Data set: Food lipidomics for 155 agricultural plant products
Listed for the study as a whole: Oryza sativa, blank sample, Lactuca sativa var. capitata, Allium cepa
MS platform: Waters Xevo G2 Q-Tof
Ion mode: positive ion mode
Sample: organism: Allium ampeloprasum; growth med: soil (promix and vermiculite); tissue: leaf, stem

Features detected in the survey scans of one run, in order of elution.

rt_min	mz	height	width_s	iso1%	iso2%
0.99	176.9873	3.0e2	1	-	-
0.99	237.1876	3.0e2	2	-	-
1.00	548.9904	3.4e2	3	-	-
1.00	1073.5042	6.3e2	2	-	-
1.00	295.2142	3.1e2	3	-	-
1.01	147.9324	9.0e2	5	-	-
1.01	294.2058	8.7e2	3	-	-
1.01	190.9578	7.6e2	7	-	-
1.01	317.2887	5.3e2	2	-	-
1.01	1066.5381	9.0e2	3	-	-
1.01	435.2822	7.7e2	2	-	-
1.01	317.2024	5.5e2	2	-	-
1.01	141.9629	3.8e2	3	-	-
1.02	551.0058	8.3e2	6	-	-
1.03	196.9977	4.2e2	1	-	-
1.03	147.9333	8.1e2	2	-	-
1.03	221.1137	6.2e2	3	-	-
1.03	255.1961	3.6e2	2	-	-
1.03	1069.5127	3.5e2	2	-	-
1.04	1068.5483	4.7e2	4	-	-
1.04	391.2743	2.9e2	2	-	-
1.04	1067.5337	2.7e2	1	-	-
1.05	144.9854	7.4e2	2	-	-
1.05	318.1443	3.0e2	1	-	-
1.06	1052.5450	4.1e2	2	-	-
1.06	327.2362	3.5e2	2	-	-
1.06	203.0571	2.9e2	2	-	-
1.06	149.9342	7.2e2	2	-	-
1.06	517.0103	8.0e2	5	-	-
1.07	449.3275	8.2e2	5	-	-
1.07	146.9824	4.2e2	2	-	-
1.07	309.2307	3.0e2	2	-	-
1.07	188.9599	8.0e2	5	-	-
1.07	454.9238	3.2e2	1	-	-
1.08	171.1487	3.2e2	2	-	-
1.08	768.4505	2.7e2	3	-	-
1.08	1068.5558	7.3e2	3	-	-
1.08	327.2283	3.2e2	3	-	-
1.09	317.2965	9.5e2	1	-	-
1.09	498.9086	3.2e2	2	-	-
1.09	168.9256	3.0e2	2	-	-
1.09	404.9822	2.7e2	3	-	-
1.09	553.0091	4.3e2	2	-	-
1.09	300.9869	2.9e2	4	-	-
1.09	136.9550	4.5e2	5	-	-
1.09	155.9754	3.7e2	3	-	-
1.10	388.9928	5.0e2	3	-	-
1.10	235.0226	3.0e2	3	-	-
1.11	118.0876	6.0e2	4	-	-
1.11	391.2764	4.9e2	3	-	-
1.11	517.0162	4.3e2	5	-	-
1.11	136.9591	2.7e2	6	-	-
1.12	147.9322	1.0e3	2	-	-
1.12	170.1236	4.7e2	1	-	-
1.12	171.1460	3.2e2	2	-	-
1.12	267.0012	1.1e3	4	-	-
1.12	404.9719	2.8e2	3	-	-
1.13	129.1017	5.0e2	2	-	-
1.13	170.1309	5.3e2	3	-	-
1.13	190.9610	5.0e2	3	-	-
1.13	129.0380	2.9e2	2	-	-
1.13	187.1353	2.7e2	3	-	-
1.13	327.2343	6.6e2	2	-	-
1.13	599.4045	4.3e2	6	-	-
1.13	644.9216	3.0e2	3	-	-
1.14	374.9146	7.7e2	2	34	-
1.14	388.9868	4.6e2	4	-	-
1.14	129.0352	3.2e2	2	-	-
1.14	330.9420	9.4e2	1	-	-
1.14	298.9739	8.9e2	9	-	-
1.14	113.0460	5.0e2	4	-	-
1.15	297.1961	1.1e3	6	-	-
1.15	170.1292	4.6e2	1	-	-
1.16	266.9979	9.3e2	2	-	-
1.17	188.9570	7.7e2	5	-	-
1.17	197.0010	4.5e2	4	-	-
1.17	599.4144	4.4e2	4	-	-
1.17	373.2545	4.4e2	2	-	-
1.17	168.9280	4.1e2	2	-	-
1.17	267.0021	7.8e2	3	-	-
1.17	146.9791	4.3e2	2	-	-
1.17	309.2222	3.7e2	4	-	-
1.18	118.0831	4.2e2	3	-	-
1.18	169.0913	3.2e2	1	-	-
1.18	644.9135	7.1e2	2	-	-
1.18	149.9351	5.7e2	3	-	-
1.18	646.9222	3.4e2	1	-	-
1.19	161.0589	3.9e2	1	-	-
1.19	391.2553	3.1e2	4	-	-
1.19	298.9688	8.1e2	3	-	-
1.19	144.9789	4.2e2	2	-	-
1.19	129.1035	3.7e2	1	-	-
1.19	391.2635	3.3e2	2	-	-
1.19	136.9558	4.1e2	1	-	-
1.19	373.2525	3.0e2	1	-	-
1.19	200.2060	2.8e2	2	-	-
1.20	149.9316	8.3e2	10	-	-
1.20	316.3222	4.0e2	2	-	-
1.20	113.0418	3.9e2	1	-	-
1.20	645.9335	2.9e2	2	-	-
1.20	275.2086	2.8e2	2	-	-
1.20	768.4429	2.8e2	2	-	-
1.21	147.9334	7.3e2	5	-	-
1.21	190.9585	6.5e2	8	-	-
1.21	235.0462	6.0e2	3	-	-
1.21	378.9094	3.5e2	2	-	-
1.21	171.1538	2.7e2	3	-	-
1.21	171.1502	4.2e2	8	-	-
1.22	170.1336	4.4e2	2	-	-
1.22	331.1001	5.2e2	3	-	-
1.22	316.3190	4.4e2	2	-	-
1.22	599.4038	3.6e2	2	-	-
1.22	279.2328	3.1e2	2	-	-
1.23	161.0646	1.1e3	6	-	-
1.23	207.0523	5.1e2	4	-	-
1.23	300.9845	4.6e2	3	-	-
1.23	310.1230	7.8e2	3	-	-
1.23	190.9624	7.0e2	3	-	-
1.24	105.0021	1.2e3	5	-	-
1.24	519.3240	8.2e2	1	-	-
1.24	326.1468	4.3e2	4	-	-
1.25	168.9254	3.9e2	3	-	-
1.25	203.0545	7.4e2	2	-	-
1.25	315.2728	5.9e2	2	-	-
1.25	167.0356	3.3e2	5	-	-
1.26	317.2844	7.9e2	3	-	-
1.26	191.0711	4.1e2	3	-	-
1.27	205.0865	1.1e3	4	-	-
1.27	310.1180	4.8e2	2	-	-
1.27	150.0268	5.2e2	4	-	-
1.27	144.9837	8.6e2	8	-	-
1.27	149.9293	8.6e2	2	-	-
1.27	1055.5136	6.6e2	1	-	-
1.28	310.1277	4.6e2	3	-	-
1.28	326.1431	4.2e2	4	-	-
1.28	300.9773	2.7e2	1	-	-
1.28	520.3310	2.7e2	2	-	-
1.28	332.2781	9.6e2	7	-	-
1.28	209.0816	7.0e2	5	-	-
1.28	197.0010	5.0e2	5	-	-
1.29	188.9582	8.4e2	3	-	-
1.29	147.9317	6.2e2	2	-	-
1.29	1056.4970	6.0e2	5	-	-
1.29	113.0428	4.4e2	6	-	-
1.29	136.9557	3.2e2	6	-	-
1.31	1055.5055	7.8e2	2	-	-
1.31	317.2826	6.6e2	2	32	-
1.31	619.4349	3.9e2	2	-	-
1.31	856.5637	3.6e2	2	-	-
1.31	155.9752	3.5e2	3	-	-
1.31	296.2562	3.4e2	4	-	-
1.31	854.5356	2.7e2	2	-	-
1.32	147.9326	8.5e2	7	-	-
1.32	383.2628	8.1e2	4	36	-
1.32	170.1313	5.3e2	4	-	-
1.32	756.4443	2.7e2	2	-	-
1.33	1051.5511	1.1e3	6	-	-
1.33	131.0534	3.9e2	4	-	-
1.33	139.0501	2.9e2	2	-	-
1.33	1056.5365	4.1e2	2	-	-
1.33	205.0837	3.8e2	2	-	-
1.34	209.0805	2.9e2	1	-	-
1.34	149.9292	2.9e2	2	-	-
1.34	399.2535	1.1e3	3	-	-
1.34	476.2762	7.8e2	4	-	-
1.34	316.3208	5.4e2	4	-	-
1.34	361.2305	3.0e2	1	-	-
1.35	1055.4750	4.3e2	2	-	-
1.35	477.2776	4.1e2	2	-	-
1.35	182.9856	3.8e2	2	-	-
1.35	298.9702	2.7e2	1	-	-
1.35	332.2802	5.2e2	2	-	-
1.36	1050.5248	7.7e2	3	-	-
1.36	113.0402	4.8e2	3	-	-
1.36	602.4254	3.4e2	2	-	-
1.36	857.5444	2.8e2	7	-	-
1.37	266.9955	7.9e2	2	-	-
1.37	856.5381	5.2e2	5	-	-
1.37	298.9744	4.6e2	3	-	-
1.37	601.4111	3.9e2	3	-	-
1.37	617.4199	3.2e2	6	-	-
1.38	190.9639	2.8e2	2	-	-
1.38	181.1222	2.8e2	4	-	-
1.39	519.3192	6.0e2	2	-	-
1.39	1057.5354	5.4e2	2	-	-
1.40	149.0230	7.8e2	2	-	-
1.40	171.1463	3.7e2	9	-	-
1.40	149.9324	7.4e2	9	-	-
1.40	118.0883	6.9e2	3	-	-
1.40	144.9766	5.6e2	2	-	-
1.40	600.4177	3.4e2	2	-	-
1.41	170.1299	5.6e2	8	-	-
1.41	534.9153	3.1e2	2	-	-
1.41	188.9587	7.2e2	2	-	-
1.41	599.4091	4.4e2	4	-	-
1.42	1053.5598	5.5e2	5	-	-
1.42	207.1641	3.4e2	2	-	-
1.42	856.5532	2.9e2	3	-	-
1.42	1057.5190	5.3e2	2	-	-
1.42	136.9564	2.8e2	4	-	-
